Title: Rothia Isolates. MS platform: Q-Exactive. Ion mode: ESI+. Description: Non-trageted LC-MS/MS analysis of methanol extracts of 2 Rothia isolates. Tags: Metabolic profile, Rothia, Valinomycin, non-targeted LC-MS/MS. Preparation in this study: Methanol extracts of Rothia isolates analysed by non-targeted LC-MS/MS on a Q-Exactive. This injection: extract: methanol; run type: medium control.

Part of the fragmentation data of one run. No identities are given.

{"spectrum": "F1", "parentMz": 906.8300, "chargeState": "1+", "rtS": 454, "peaks": [[90.9780, 26], [158.9661, 44], [226.9512, 100], [294.9414, 3], [362.9272, 18], [430.9134, 18]]}

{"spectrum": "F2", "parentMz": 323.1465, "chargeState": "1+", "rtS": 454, "peaks": [[87.0451, 1], [90.9772, 6], [101.0609, 1], [120.9882, 1], [158.9653, 1], [172.0990, 1], [184.9825, 1], [186.1147, 2], [189.0159, 1], [189.0527, 2], [251.1248, 10], [252.1308, 1], [255.0571, 4], [323.1461, 100]]}

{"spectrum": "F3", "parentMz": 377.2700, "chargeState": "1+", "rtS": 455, "peaks": [[87.0448, 8], [106.9520, 21], [174.9397, 7], [175.0364, 20], [184.8904, 16], [184.9813, 7], [241.0438, 6], [311.1249, 7], [331.2296, 7], [331.2680, 6], [333.2085, 5], [333.2446, 17], [336.1223, 7], [377.2725, 100]]}

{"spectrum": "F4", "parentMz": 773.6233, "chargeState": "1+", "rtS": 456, "peaks": [[90.9781, 18], [95.0866, 7], [109.1023, 9], [122.8416, 5], [158.9663, 22], [162.9999, 30], [195.1011, 10], [226.9545, 28], [230.9888, 27], [298.9727, 33], [309.2823, 6], [424.7287, 5], [489.3604, 9], [773.6260, 100]]}

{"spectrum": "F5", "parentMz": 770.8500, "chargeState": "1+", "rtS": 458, "peaks": [[90.9780, 35], [158.9639, 54], [226.9512, 100], [227.9580, 4], [362.9260, 18], [430.9162, 10]]}

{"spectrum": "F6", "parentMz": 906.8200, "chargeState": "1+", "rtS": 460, "peaks": [[90.9780, 28], [158.9639, 42], [226.9511, 100], [227.9576, 5], [294.9435, 3], [362.9256, 25], [430.9135, 20]]}

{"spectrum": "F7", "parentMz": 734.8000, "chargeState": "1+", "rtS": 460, "peaks": [[90.9771, 40], [158.9640, 53], [226.9306, 6], [226.9511, 100], [294.9426, 5], [362.9256, 15]]}

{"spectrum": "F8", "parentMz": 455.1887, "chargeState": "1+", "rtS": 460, "peaks": [[82.9461, 3], [87.0446, 4], [90.9771, 4], [101.0607, 2], [184.8888, 34], [184.9797, 6], [252.1346, 1], [252.8759, 25], [252.9668, 6], [320.8633, 9], [413.2707, 1], [455.1882, 100]]}

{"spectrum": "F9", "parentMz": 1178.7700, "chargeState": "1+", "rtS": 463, "peaks": [[90.9771, 25], [158.9640, 37], [226.9512, 100], [227.9580, 3], [294.9377, 5], [362.9262, 22], [430.9131, 17], [498.9023, 5], [566.9008, 6]]}

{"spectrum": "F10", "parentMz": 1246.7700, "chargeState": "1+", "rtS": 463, "peaks": [[90.9781, 31], [158.9640, 41], [226.9512, 100], [362.9259, 20], [430.9133, 17], [566.8965, 4]]}

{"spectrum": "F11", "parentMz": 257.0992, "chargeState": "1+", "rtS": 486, "peaks": [[84.9608, 7], [89.0607, 4], [180.8891, 6], [194.9451, 4], [197.8910, 28], [213.8887, 11], [215.9048, 23], [217.9620, 8], [233.8956, 6], [234.9601, 4], [235.8739, 4], [235.9157, 4], [253.8802, 29], [257.0994, 100]]}

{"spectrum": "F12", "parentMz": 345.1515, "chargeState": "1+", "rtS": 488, "peaks": [[87.0449, 3], [91.0170, 2], [98.8792, 2], [242.0160, 2], [272.3327, 3], [294.8743, 4], [309.8598, 4], [322.8621, 14], [323.8666, 3], [345.1517, 100]]}

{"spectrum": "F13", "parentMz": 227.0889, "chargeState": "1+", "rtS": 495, "peaks": [[86.0969, 46], [90.9781, 36], [128.9508, 29], [146.9613, 31], [163.9400, 69], [170.0838, 36], [181.0974, 29], [181.9509, 60], [186.9591, 33], [200.9184, 47], [203.9414, 60], [208.9440, 33], [218.9290, 40], [227.0925, 100]]}

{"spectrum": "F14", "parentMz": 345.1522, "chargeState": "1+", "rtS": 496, "peaks": [[294.8734, 11], [309.8605, 3], [322.8629, 19], [345.1518, 100]]}

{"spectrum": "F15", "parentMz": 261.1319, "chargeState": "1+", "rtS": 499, "peaks": [[83.0501, 4], [84.9610, 10], [111.0455, 10], [120.0815, 6], [129.0559, 5], [136.0770, 9], [149.0246, 7], [155.0702, 47], [156.0751, 4], [173.0833, 15], [237.9086, 28], [255.9201, 8], [256.8867, 7], [261.1309, 100]]}

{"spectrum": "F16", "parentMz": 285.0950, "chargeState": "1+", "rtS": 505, "peaks": [[81.9212, 4], [206.8904, 7], [216.0615, 4], [224.9011, 16], [239.0918, 8], [244.8892, 5], [261.8894, 4], [263.9087, 15], [274.8835, 5], [280.8908, 4], [285.0941, 100]]}

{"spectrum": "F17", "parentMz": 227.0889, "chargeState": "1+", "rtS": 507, "peaks": [[83.0869, 25], [86.0613, 23], [86.0969, 46], [90.9771, 43], [163.9402, 42], [170.0835, 54], [181.0995, 26], [181.9533, 22], [190.9366, 27], [200.9184, 65], [203.9380, 75], [208.9469, 38], [218.9295, 67], [227.0923, 100]]}

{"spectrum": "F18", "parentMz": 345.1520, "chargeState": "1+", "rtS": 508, "peaks": [[89.0608, 2], [169.8862, 2], [232.2881, 2], [271.0782, 2], [294.8719, 9], [322.8634, 24], [330.8392, 2], [345.1514, 100]]}

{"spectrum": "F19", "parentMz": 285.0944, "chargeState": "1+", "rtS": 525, "peaks": [[85.0172, 4], [89.0609, 5], [102.0433, 5], [111.1178, 4], [123.9973, 4], [171.1147, 5], [220.8871, 6], [224.9017, 8], [244.8886, 5], [262.8808, 5], [263.8828, 5], [263.9090, 8], [285.0939, 100]]}

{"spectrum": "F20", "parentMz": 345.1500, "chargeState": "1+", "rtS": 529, "peaks": [[91.9279, 2], [99.8677, 2], [140.0014, 2], [278.8759, 2], [294.8725, 4], [322.8685, 15], [340.8789, 2], [345.1515, 100]]}

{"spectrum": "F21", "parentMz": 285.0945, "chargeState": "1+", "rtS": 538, "peaks": [[81.0706, 4], [86.0611, 4], [130.1054, 4], [152.0959, 4], [206.8906, 4], [217.1098, 4], [239.0920, 4], [244.8875, 7], [263.8812, 5], [263.9086, 7], [285.0940, 100]]}
